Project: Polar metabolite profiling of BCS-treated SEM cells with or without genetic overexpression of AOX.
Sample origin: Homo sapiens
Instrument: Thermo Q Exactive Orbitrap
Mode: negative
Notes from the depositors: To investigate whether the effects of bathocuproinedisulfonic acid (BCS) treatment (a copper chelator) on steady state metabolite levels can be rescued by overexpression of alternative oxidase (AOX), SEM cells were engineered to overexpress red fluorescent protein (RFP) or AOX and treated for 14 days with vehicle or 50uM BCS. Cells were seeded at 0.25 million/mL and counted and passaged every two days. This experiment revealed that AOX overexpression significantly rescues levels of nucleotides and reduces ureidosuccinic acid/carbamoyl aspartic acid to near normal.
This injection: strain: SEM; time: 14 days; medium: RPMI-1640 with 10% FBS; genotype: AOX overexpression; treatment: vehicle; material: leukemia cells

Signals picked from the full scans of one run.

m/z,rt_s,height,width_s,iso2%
394.965,7,4.5e5,6,-
257.981,7,6.5e4,6,-
166.054,24,4.9e5,7,-
75.009,33,1.1e6,7,-
166.054,36,4.9e5,20,-
75.009,44,1.1e6,23,-
194.906,54,4.4e5,76,-
195.906,54,6.8e4,70,-
166.054,61,5.0e5,28,-
116.928,63,3.0e5,76,-
93.019,69,7.4e4,54,-
272.883,71,1.4e5,63,-
167.038,75,5.2e4,29,-
166.054,88,5.0e5,16,-
865.509,102,3.2e5,8,-
867.523,102,2.1e5,6,-
821.537,102,2.1e5,8,-
820.526,102,1.7e5,8,-
594.381,102,1.2e5,6,-
581.373,102,1.2e5,6,-
647.250,103,9.8e4,6,-
595.890,103,7.3e4,6,-
675.283,103,5.4e4,6,-
606.379,103,5.3e4,5,-
747.521,103,1.3e6,7,-
775.556,103,5.7e5,7,-
534.302,103,3.2e5,7,-
819.522,103,3.0e5,8,-
465.305,103,2.7e5,4,-
773.539,103,2.1e5,6,-
866.513,103,2.1e5,8,-
581.874,103,9.2e4,4,-
797.538,103,7.7e4,6,-
594.882,103,7.2e4,6,-
823.550,103,7.0e4,6,-
593.372,103,6.8e4,8,-
221.082,103,5.7e4,3,-
456.274,104,2.2e5,7,-
595.387,104,1.1e5,7,-
619.219,104,9.6e4,4,-
645.233,104,5.7e4,3,-
836.551,105,1.2e6,7,-
834.533,105,1.2e6,7,-
810.533,105,8.9e5,7,-
812.549,105,8.3e5,7,-
838.567,105,8.3e5,7,25
393.769,105,5.3e5,7,-
911.570,105,4.8e5,7,-
913.585,105,4.5e5,7,-
98.398,105,4.0e5,7,-
761.521,105,4.0e5,7,-
776.561,105,3.5e5,9,-
889.580,105,3.2e5,7,-
909.554,105,2.7e5,6,-
473.282,105,2.7e5,7,-
814.562,105,2.3e5,7,-
858.529,105,1.9e5,6,-
353.216,105,1.6e5,5,-
668.284,105,1.5e5,4,-
98.396,105,1.4e5,4,-
745.506,105,1.3e5,6,-
406.278,105,9.5e4,3,-
417.769,105,9.3e4,3,-
379.753,105,6.7e4,3,-
418.776,105,5.3e4,6,-
627.278,106,1.8e5,4,-
863.572,106,1.1e6,9,-
786.534,106,1.1e6,7,-
760.519,106,1.1e6,9,-
888.573,106,1.0e6,9,-
835.537,106,9.0e5,7,-
861.557,106,8.4e5,9,-
434.309,106,8.3e5,6,-
748.532,106,7.3e5,12,-
87.619,106,3.5e5,9,-
774.539,106,3.3e5,7,-
857.525,106,3.3e5,7,-
72.703,106,1.9e5,6,-
746.513,106,1.6e5,4,-
712.489,106,1.5e5,6,-
463.264,106,1.4e5,7,-
777.566,106,1.3e5,7,-
337.185,106,1.1e5,4,-
326.270,106,8.7e4,3,-
98.508,106,8.4e4,6,-
341.004,106,6.1e4,4,-
626.274,107,6.8e5,7,-
328.286,107,6.1e5,7,-
282.280,107,4.5e5,6,-
516.288,107,2.7e5,5,-
298.943,107,2.6e5,6,-
476.276,107,1.8e5,5,-
496.282,107,1.5e5,4,-
630.266,107,1.1e5,4,-
183.011,108,9.4e5,9,-
764.530,108,7.9e5,10,-
722.516,108,7.5e5,12,-
323.169,108,5.6e5,7,-
749.193,108,5.4e5,6,-
736.178,108,4.6e5,6,-
394.271,108,3.7e5,8,-
282.252,108,2.2e5,6,-
738.510,108,1.8e5,6,-
778.581,108,1.6e5,4,-
265.148,109,3.1e5,6,-
735.175,109,1.2e6,7,-
281.249,109,9.4e5,10,-
721.161,109,8.4e5,9,-
751.554,109,6.1e5,13,-
742.542,109,5.7e5,24,-
325.148,109,2.7e5,7,-
506.979,109,2.4e5,9,-
698.561,109,2.4e5,9,-
426.996,110,7.4e5,9,-
309.153,110,6.7e5,8,-
305.019,110,5.9e5,7,-
269.248,110,4.9e5,7,-
536.504,110,3.9e5,7,-
353.975,110,2.5e5,9,-
279.160,110,2.2e5,8,-
850.007,110,1.1e6,7,-
224.002,110,9.6e5,9,-
275.979,110,9.2e5,9,-
336.020,110,6.1e5,9,-
350.016,110,5.8e5,9,-
868.577,110,4.9e5,12,-
168.966,110,4.7e5,10,-
337.012,110,4.6e5,7,-
179.017,110,4.4e5,7,-
768.554,110,3.7e5,13,-
844.576,110,3.7e5,15,-
363.978,110,3.2e5,7,-
815.032,110,3.0e5,7,-
135.986,110,2.8e5,7,-
716.527,110,2.8e5,18,-
253.217,110,2.7e5,9,-
388.156,110,2.3e5,5,-
341.180,110,2.3e5,6,-
327.163,110,2.3e5,7,-
265.029,112,1.2e6,9,-
426.988,112,5.7e5,9,-
257.990,112,4.9e5,8,-
295.137,112,3.3e5,6,-
290.990,112,3.1e5,8,-
288.015,112,1.8e5,8,-
276.988,112,1.1e6,9,-
447.135,112,1.0e6,8,-
391.024,112,1.0e6,8,-
848.609,112,9.6e5,37,-
227.202,112,9.6e5,10,-
259.984,112,8.4e5,9,-
847.597,112,8.2e5,16,-
870.592,112,7.1e5,15,-
94.114,112,6.5e5,7,-
151.981,112,6.3e5,10,-
94.753,112,6.2e5,9,-
185.969,112,6.0e5,12,-
420.033,112,5.4e5,7,-
105.751,112,5.2e5,10,-
228.023,112,5.0e5,8,-
409.984,112,4.9e5,8,-
239.129,112,4.1e5,7,-
819.563,112,3.8e5,12,-
241.217,112,3.7e5,9,-
309.985,112,3.7e5,5,-
878.978,112,3.7e5,6,-
745.561,112,3.7e5,34,-
869.580,112,3.3e5,9,-
743.546,112,3.0e5,19,-
108.003,112,3.0e5,9,-
843.566,112,2.9e5,10,-
832.988,112,2.7e5,7,-
150.014,112,2.7e5,7,-
106.995,112,2.3e5,7,-
275.006,112,1.8e5,5,-
94.226,112,1.8e5,6,-
382.999,113,5.1e5,9,-
366.982,113,4.9e5,10,-
318.998,113,4.4e5,8,-
410.978,113,4.3e5,10,-
338.107,113,2.2e5,8,-
486.941,113,1.5e5,7,-
846.593,113,1.3e6,22,-
792.544,113,1.1e6,15,-
798.253,113,7.6e5,6,-
818.559,113,6.3e5,15,-
212.002,113,5.9e5,12,-
822.584,113,5.1e5,24,-
123.999,113,4.8e5,10,-
423.229,113,3.8e5,5,-
842.561,113,3.6e5,13,-
794.557,113,3.3e5,19,-
225.010,113,3.1e5,6,-
269.212,113,2.9e5,5,-
289.024,113,2.8e5,6,-
257.176,113,2.4e5,4,-
105.019,113,2.2e5,99,-
154.962,113,2.1e5,7,-
673.486,113,1.7e5,3,-
700.532,113,1.7e5,15,-
235.170,113,1.4e5,15,-
821.579,115,1.0e6,25,-
744.558,115,7.8e5,37,-
393.022,115,6.8e5,10,-
849.612,115,6.0e5,35,-
793.547,115,4.9e5,15,-
251.483,115,3.5e5,8,-
193.008,115,3.4e5,15,-
213.186,115,2.9e5,12,-
122.991,115,2.7e5,13,-
277.145,115,2.2e5,6,-
271.228,115,2.0e5,6,-
352.323,115,1.9e5,4,-
223.134,115,1.8e5,7,-
386.075,115,1.5e5,5,-
790.554,115,1.5e5,7,-
241.055,115,1.1e5,5,-
233.155,116,4.1e5,15,-
458.970,116,3.8e5,9,-
528.273,116,2.8e5,7,-
299.259,116,8.9e4,4,-
456.972,116,8.5e5,10,-
269.139,116,5.4e5,8,-
239.060,116,5.1e5,13,-
205.160,116,4.7e5,12,-
332.974,116,2.9e5,9,-
503.972,116,2.8e5,9,-
469.365,116,1.9e5,5,-
277.181,116,1.9e5,5,-
200.174,116,1.9e5,12,-
241.181,116,1.6e5,7,-
845.581,116,1.6e5,9,-
163.062,116,1.3e5,87,-
299.202,116,1.0e5,3,-
255.197,116,7.8e4,3,-
551.957,117,3.8e5,9,-
249.150,117,3.2e5,8,-
394.025,117,1.4e5,3,-
307.155,117,1.4e5,6,-
236.105,117,8.1e4,22,-
763.566,118,1.2e6,15,-
185.155,118,7.3e5,10,-
349.978,118,6.6e5,9,-
639.901,118,3.4e5,9,-
216.124,118,2.9e5,10,-
861.620,118,2.9e5,12,-
354.102,118,2.4e5,7,-
457.975,118,1.9e5,9,-
181.992,118,1.9e5,10,-
575.995,118,1.7e5,11,-
402.021,118,1.5e5,6,-
834.589,118,1.4e5,13,-
699.500,118,1.2e5,6,-
255.160,118,1.2e5,6,-
646.616,118,1.2e5,8,-
251.984,118,1.1e5,4,-
356.118,118,1.0e5,6,-
334.971,118,1.0e5,7,-
896.607,118,8.8e4,19,-
181.054,118,7.6e4,7,-
345.098,118,5.5e4,6,-
616.474,119,1.8e5,14,-
459.972,119,1.0e5,7,-
251.165,119,9.5e4,12,-
297.170,119,5.8e4,7,-
860.617,119,4.8e5,13,-
258.008,119,4.1e5,6,-
211.134,119,2.3e5,10,-
213.150,119,2.2e5,13,-
499.100,119,1.8e5,9,-
227.165,119,1.7e5,8,-
236.484,119,1.5e5,7,-
169.123,119,1.1e5,25,-
229.144,119,1.1e5,5,-
243.196,119,1.0e5,6,-
220.147,119,9.8e4,6,-
640.905,119,9.3e4,7,-
248.080,119,9.3e4,4,-
823.591,119,8.9e4,24,-
243.160,119,8.4e4,7,-
253.217,119,7.3e4,9,-
269.175,119,6.7e4,3,-
378.023,119,6.5e4,3,-
112.988,119,6.5e4,22,-
749.540,119,6.1e4,13,-
257.140,119,5.6e4,4,-
237.483,119,5.5e4,5,-
235.134,119,5.5e4,6,-
314.197,119,5.4e4,4,-
226.181,121,7.0e5,10,-
253.145,121,2.7e5,7,-
765.574,121,1.6e5,13,-
209.155,121,1.6e5,7,-
270.171,121,1.4e5,6,-
92.022,121,1.4e5,87,-
515.991,121,1.1e5,7,-
129.031,121,1.1e5,62,-
227.038,121,1.0e5,8,-
240.034,121,9.9e4,6,-
464.315,121,9.7e4,7,-
804.580,121,9.3e4,18,-
735.532,121,9.0e4,6,-
552.960,121,8.5e4,6,-
116.080,121,8.1e4,15,-
285.134,121,8.0e4,3,-
873.611,121,7.8e4,19,-
478.294,121,7.4e4,9,-
273.478,121,5.9e4,4,-
240.007,121,5.3e4,4,-
642.491,121,5.1e4,3,-
332.984,122,2.9e5,9,-
480.309,122,2.6e5,9,-
376.973,122,2.0e5,9,-
334.980,122,7.6e4,10,-
262.064,122,2.3e5,7,32
113.061,122,9.1e4,81,-
500.278,122,8.4e4,9,-
215.129,122,8.3e4,15,-
307.213,122,8.2e4,12,-
477.080,122,7.8e4,8,-
435.252,122,6.9e4,9,-
501.282,122,5.9e4,4,-
288.994,122,5.8e4,7,-
386.934,122,5.6e4,6,-
483.170,122,5.6e4,6,-
498.289,123,6.9e5,9,-
354.962,123,6.0e5,9,39
585.362,123,1.5e5,10,-
437.267,123,9.8e4,9,-
270.207,124,8.7e5,7,-
214.009,124,3.0e5,7,-
591.944,124,2.5e5,9,-
155.108,124,1.5e5,21,-
153.092,124,1.3e5,24,-
163.113,124,1.2e5,22,-
485.085,124,9.4e4,10,-
291.097,124,8.8e4,7,-
273.134,124,7.5e4,9,-
255.124,124,7.3e4,7,-
183.139,124,6.9e4,9,-
182.010,124,6.6e4,27,-
568.364,124,5.9e4,7,-
240.060,124,5.4e4,9,-
345.001,124,5.4e4,6,-
584.358,125,5.5e5,9,-
482.254,125,3.6e5,15,-
582.342,125,1.8e5,9,-
240.160,125,1.1e5,7,-
301.011,125,1.0e5,7,-
303.948,125,9.2e4,8,-
256.155,125,6.5e4,9,-
212.012,125,8.5e5,9,-
177.092,125,3.0e5,10,-
221.082,125,2.7e5,8,-
166.040,125,2.6e5,9,-
149.010,125,2.6e5,9,-
199.134,125,2.0e5,13,-
362.958,125,1.3e5,7,-
249.171,125,1.1e5,15,-
229.959,125,9.6e4,18,-
873.676,125,8.4e4,22,-
117.034,125,7.6e4,6,-
729.566,125,5.3e4,18,-
318.968,126,1.7e5,9,-
279.045,126,1.6e5,6,-
471.069,126,1.1e5,9,-
409.236,126,6.3e4,12,-
201.113,127,4.2e5,10,-
556.327,127,2.9e5,10,-
483.260,127,1.2e5,15,-
215.165,127,1.1e5,12,-
282.021,127,9.4e4,6,-
149.097,127,7.9e4,9,-
323.035,127,6.0e4,6,-
344.027,128,3.1e5,7,6
463.064,128,8.5e4,7,-
241.108,128,5.7e4,10,-
256.192,128,3.1e5,7,-
170.986,128,1.2e5,6,-
211.098,128,1.1e5,15,-
227.129,128,1.0e5,19,-
557.331,128,9.1e4,9,-
125.097,128,8.4e4,25,-
172.958,128,8.2e4,6,-
239.140,128,7.5e4,24,-
470.255,128,6.0e4,15,-
225.113,128,5.7e4,18,-
214.018,130,4.2e5,7,-
214.181,130,2.2e5,9,-
168.984,130,1.7e5,6,-
155.071,130,1.2e5,51,-
154.006,130,9.9e4,7,-
185.987,130,9.5e4,10,-
263.023,130,7.8e4,6,-
117.056,130,6.1e4,16,-
302.061,130,6.0e4,9,-
256.028,130,5.6e4,6,-
349.992,131,8.8e4,7,-
471.262,131,8.5e4,21,-
393.981,131,6.3e5,7,-
